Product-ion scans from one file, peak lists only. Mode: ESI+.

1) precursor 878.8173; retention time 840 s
MZ,Relative intensity
62.857,409
88.112,10000
160.356,388
179.481,424
244.120,507

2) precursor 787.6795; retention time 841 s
MZ,Relative intensity
80.060,1141
142.184,1398
184.074,2732
220.807,1323
304.960,1218
370.143,1225
531.438,1370
596.377,1396
787.677,10000

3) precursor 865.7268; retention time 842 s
MZ,Relative intensity
62.002,509
74.097,569
83.902,538
88.112,1068
131.164,541
156.880,688
196.783,745
321.997,659
493.671,649
688.466,737
792.249,784
865.726,10000

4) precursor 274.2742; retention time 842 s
MZ,Relative intensity
91.375,320
106.087,102
114.925,90
140.489,109
274.274,10000

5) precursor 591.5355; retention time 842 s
MZ,Relative intensity
57.070,1829
95.086,2678
137.132,1489
591.539,10000

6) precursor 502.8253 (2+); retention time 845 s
MZ,Relative intensity
88.112,2451
164.930,2490
264.268,363
266.879,2046
284.889,6245
306.870,1237
368.826,2291
382.866,304
386.837,10000
404.848,7690

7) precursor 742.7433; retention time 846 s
MZ,Relative intensity
52.069,752
58.993,876
71.929,758
75.872,745
203.765,901
374.428,1078
426.830,1616
510.767,4663
528.778,10000
546.790,8965
652.430,1163
688.369,982
732.911,931

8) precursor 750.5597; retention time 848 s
MZ,Relative intensity
88.112,10000
732.755,325

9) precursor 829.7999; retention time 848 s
MZ,Relative intensity
71.086,306
81.070,311
95.086,464
109.102,389
225.221,722
272.297,360
523.472,3569
570.547,10000

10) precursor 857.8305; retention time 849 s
MZ,Relative intensity
65.890,7358
117.110,7559
296.910,8027
751.317,9639
854.268,10000

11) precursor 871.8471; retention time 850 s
MZ,Relative intensity
97.933,7217
122.164,7319
172.063,8374
206.146,7563
248.851,10000
470.059,7832
568.951,9429
827.044,8486

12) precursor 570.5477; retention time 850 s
MZ,Relative intensity
57.070,610
67.054,640
71.086,1064
81.070,587
95.086,991
106.932,643
133.086,826
225.223,1078
521.739,730
570.547,10000

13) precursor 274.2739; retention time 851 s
MZ,Relative intensity
67.971,82
143.865,106
274.274,10000

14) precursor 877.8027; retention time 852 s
MZ,Relative intensity
95.086,3254
143.923,2450
266.256,2524
413.446,2837
507.019,2874
523.762,2705
541.023,2544
576.507,3457
577.507,10000
578.510,5298
582.830,2646
606.410,2498
606.536,3047
662.662,2622
665.816,2311
677.614,2742
793.603,2537
820.990,2822

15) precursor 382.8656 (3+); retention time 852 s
MZ,Relative intensity
142.948,961
164.930,6958
244.896,656
262.907,2086
266.878,4404
284.889,10000
346.844,412
364.855,439

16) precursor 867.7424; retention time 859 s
MZ,Relative intensity
70.062,444
113.968,583
130.029,511
133.144,562
281.123,561
301.953,537
410.939,649
551.044,656
867.739,10000

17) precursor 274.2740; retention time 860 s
MZ,Relative intensity
93.067,72
110.997,89
274.274,10000

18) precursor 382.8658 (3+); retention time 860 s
MZ,Relative intensity
142.948,961
164.930,6641
244.896,729
262.907,1738
266.878,4128
284.889,10000
346.844,338
364.855,582

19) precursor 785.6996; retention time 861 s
MZ,Relative intensity
68.024,669
96.874,692
228.905,698
319.951,704
376.840,752
395.964,739
419.057,760
495.237,735
539.782,838
742.777,812
785.701,10000

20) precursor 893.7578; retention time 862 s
MZ,Relative intensity
66.911,566
72.082,595
83.956,673
88.112,989
111.149,661
334.236,704
419.881,822
888.257,762
893.760,10000

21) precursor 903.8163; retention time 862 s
MZ,Relative intensity
88.112,7891
128.009,7891
282.019,8395
335.357,9617
368.420,8475
530.264,9281
765.884,10000

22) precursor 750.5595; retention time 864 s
MZ,Relative intensity
88.112,10000

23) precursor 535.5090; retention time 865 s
MZ,Relative intensity
57.034,2527
57.070,10000
69.070,1769
71.086,9160
83.086,3032
85.101,6655
97.101,1888
238.735,1554
421.896,1757
535.504,6562

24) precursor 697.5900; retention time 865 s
MZ,Relative intensity
329.247,2500
560.364,1835
631.867,1620
697.589,10000

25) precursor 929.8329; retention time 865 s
MZ,Relative intensity
78.267,8101
81.372,9126
81.377,9248
82.508,7749
93.358,7368
156.231,10000
182.020,9375
388.796,9761

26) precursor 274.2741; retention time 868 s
MZ,Relative intensity
59.036,76
152.827,84
272.759,121
274.274,10000

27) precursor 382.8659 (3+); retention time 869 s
MZ,Relative intensity
142.948,988
164.930,6724
244.896,656
262.907,1881
266.878,4368
284.889,10000
346.845,404
364.854,488

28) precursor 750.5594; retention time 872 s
MZ,Relative intensity
88.112,10000

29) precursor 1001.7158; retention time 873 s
MZ,Relative intensity
88.111,398
142.948,10000
174.121,383
179.919,402
182.034,379
336.356,469
369.456,406
735.265,516
881.757,4873

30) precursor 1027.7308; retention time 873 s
MZ,Relative intensity
71.981,386
76.996,373
142.948,10000
195.950,376
332.815,368
869.651,464
907.777,4639

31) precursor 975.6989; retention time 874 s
MZ,Relative intensity
88.112,5879
89.115,818
116.107,481
124.938,539
142.948,10000
163.063,484
458.448,624
541.554,586
702.049,548
855.736,3020

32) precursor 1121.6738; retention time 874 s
MZ,Relative intensity
132.831,587
164.930,10000
244.895,4277
262.907,8477
881.754,2537

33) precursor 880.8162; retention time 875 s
MZ,Relative intensity
71.016,1111
74.097,1334
223.172,1266
270.905,1302
307.803,1315
332.821,1177
461.773,1188
577.517,5137
578.521,2374
579.524,6533
580.528,7070
581.532,5806
599.502,10000
603.531,1451
605.539,1721
606.544,2235
607.549,1931
625.514,4863

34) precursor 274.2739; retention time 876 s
MZ,Relative intensity
105.923,71
147.935,80
274.274,10000

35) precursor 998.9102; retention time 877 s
MZ,Relative intensity
88.112,10000
114.066,404

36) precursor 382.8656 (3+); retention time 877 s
MZ,Relative intensity
142.948,763
164.930,6016
244.896,503
262.907,1669
266.878,4248
284.889,10000
346.844,402
364.857,458

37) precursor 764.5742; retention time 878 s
MZ,Relative intensity
62.072,592
85.969,638
102.128,10000
265.190,661
305.300,732
679.118,874

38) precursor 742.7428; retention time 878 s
MZ,Relative intensity
59.049,1024
94.952,525
173.050,693
293.017,743
343.880,667
369.407,634
426.831,742
510.768,4771
528.780,10000
546.788,7246

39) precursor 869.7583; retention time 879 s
MZ,Relative intensity
124.131,663
174.968,751
494.853,1147
540.965,811
591.752,798
869.755,10000

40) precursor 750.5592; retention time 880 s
MZ,Relative intensity
88.112,10000

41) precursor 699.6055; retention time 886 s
MZ,Relative intensity
86.313,580
91.375,2131
102.490,587
128.285,747
160.462,650
175.484,645
331.260,5449
699.603,10000

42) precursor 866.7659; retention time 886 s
MZ,Relative intensity
187.190,307
313.815,238
388.774,281
399.972,285
477.955,364
579.530,340
593.541,314
866.767,10000

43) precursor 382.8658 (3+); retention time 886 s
MZ,Relative intensity
142.948,927
164.930,6465
244.896,687
262.907,1730
266.878,4302
284.889,10000
346.845,450
364.855,478
382.865,347

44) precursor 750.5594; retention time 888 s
MZ,Relative intensity
88.112,10000

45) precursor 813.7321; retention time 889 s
MZ,Relative intensity
117.849,858
130.071,982
146.190,851
205.028,859
460.680,965
729.685,995
813.725,10000

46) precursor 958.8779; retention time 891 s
MZ,Relative intensity
106.893,7363
207.850,8286
226.859,8237
332.107,8818
673.274,10000
724.549,9614

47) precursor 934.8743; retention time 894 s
MZ,Relative intensity
74.097,10000
86.026,1276
219.174,1283
501.190,1425
673.065,1650

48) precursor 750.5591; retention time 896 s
MZ,Relative intensity
88.112,10000

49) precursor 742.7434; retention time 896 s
MZ,Relative intensity
81.922,656
172.795,645
307.348,659
426.827,890
510.769,5903
528.777,10000
546.790,7549
737.088,648

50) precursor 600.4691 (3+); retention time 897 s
MZ,Relative intensity
133.086,2529
164.930,367
177.112,1622
284.889,447
386.838,3586
404.847,10000
404.896,396
415.255,5210
415.309,398
600.469,1015
895.995,326
1287.698,353
1737.059,359

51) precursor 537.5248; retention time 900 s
MZ,Relative intensity
57.034,4314
57.070,7207
71.086,10000
85.101,7759
99.117,1130
293.788,762
356.975,988
403.176,1053
537.529,5972

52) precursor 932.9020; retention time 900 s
MZ,Relative intensity
88.112,10000
568.211,342
631.562,316

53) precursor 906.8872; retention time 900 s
MZ,Relative intensity
88.112,10000

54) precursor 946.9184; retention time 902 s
MZ,Relative intensity
83.934,694
102.128,10000
197.934,800
235.159,749
372.880,818

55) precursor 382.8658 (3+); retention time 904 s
MZ,Relative intensity
142.948,836
164.930,6680
244.897,671
262.907,1937
266.878,4116
284.889,10000
346.844,362
364.856,514

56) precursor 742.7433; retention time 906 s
MZ,Relative intensity
112.953,616
118.066,562
408.819,2306
419.247,631
448.811,858
510.766,4060
528.779,10000
546.791,6377
608.743,687

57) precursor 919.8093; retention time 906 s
MZ,Relative intensity
85.924,278
276.170,313
540.333,364
541.012,412
919.810,10000

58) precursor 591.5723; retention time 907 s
MZ,Relative intensity
51.954,3835
57.070,10000
61.965,3308
71.086,9580
85.101,7354
106.040,4910
274.200,4368
417.135,4543
540.763,4619

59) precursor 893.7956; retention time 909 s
MZ,Relative intensity
67.945,333
169.941,389
385.837,365
492.302,355
530.999,349
893.792,10000

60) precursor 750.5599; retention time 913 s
MZ,Relative intensity
88.112,10000

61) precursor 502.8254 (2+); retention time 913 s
MZ,Relative intensity
88.112,1851
164.930,3057
266.878,1991
284.889,6118
306.871,1416
368.827,2223
386.837,10000
404.848,7412

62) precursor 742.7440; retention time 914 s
MZ,Relative intensity
59.050,563
141.965,590
144.146,561
388.065,644
408.815,739
426.829,927
492.760,903
510.767,4895
528.778,10000
546.791,5923
623.525,667

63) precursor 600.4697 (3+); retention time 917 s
MZ,Relative intensity
133.086,1857
164.930,313
177.112,1357
221.140,302
284.889,433
371.224,363
382.866,373
386.837,3291
404.848,10000
415.253,4521
600.468,1075
1079.342,338

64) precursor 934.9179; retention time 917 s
MZ,Relative intensity
88.112,10000
925.592,303

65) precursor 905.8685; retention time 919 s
MZ,Relative intensity
87.636,7637
98.193,7163
128.739,8223
176.466,10000
263.945,8770
345.146,9043
790.706,9961

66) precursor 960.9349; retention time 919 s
MZ,Relative intensity
78.068,610
88.112,10000
143.843,576
162.929,628
211.174,610
381.451,654
389.913,730
574.078,844

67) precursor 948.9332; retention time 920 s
MZ,Relative intensity
85.101,1081
102.128,10000
363.928,690
658.789,842

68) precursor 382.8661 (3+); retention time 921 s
MZ,Relative intensity
142.948,780
164.930,6963
244.896,643
262.907,1647
266.878,4651
284.889,10000
346.844,377
364.855,648
382.865,334

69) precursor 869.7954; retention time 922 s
MZ,Relative intensity
196.782,377
352.378,343
478.705,425
721.456,355
869.794,10000

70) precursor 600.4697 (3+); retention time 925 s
MZ,Relative intensity
133.086,2219
177.112,1152
284.888,851
386.837,3394
404.848,10000
415.255,4202
600.474,1151

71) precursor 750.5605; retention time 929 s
MZ,Relative intensity
88.112,10000

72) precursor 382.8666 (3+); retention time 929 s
MZ,Relative intensity
142.948,768
164.930,6509
244.897,625
262.907,1832
266.878,4482
284.889,10000
346.846,400
364.855,572

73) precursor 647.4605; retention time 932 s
MZ,Relative intensity
120.108,277
127.841,257
308.325,276
435.171,332
483.099,269
647.459,10000

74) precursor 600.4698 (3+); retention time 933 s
MZ,Relative intensity
133.086,1971
177.112,1431
284.889,764
386.837,2720
404.848,10000
415.254,3333
600.472,1129

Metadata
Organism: Homo sapiens
MS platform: Thermo Q Exactive Orbitrap
Study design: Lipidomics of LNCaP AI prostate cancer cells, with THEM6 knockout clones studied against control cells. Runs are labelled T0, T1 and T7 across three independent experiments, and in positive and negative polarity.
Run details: material: LNCaP AI cells; method: positive polarity, reversed-phase C18; strain: LNCaP AI; extract: butanol-methanol (1:1); chromatography: Reversed phase; Acquity CSH C18 (100 x 2.1mm, 1.7um)
Title: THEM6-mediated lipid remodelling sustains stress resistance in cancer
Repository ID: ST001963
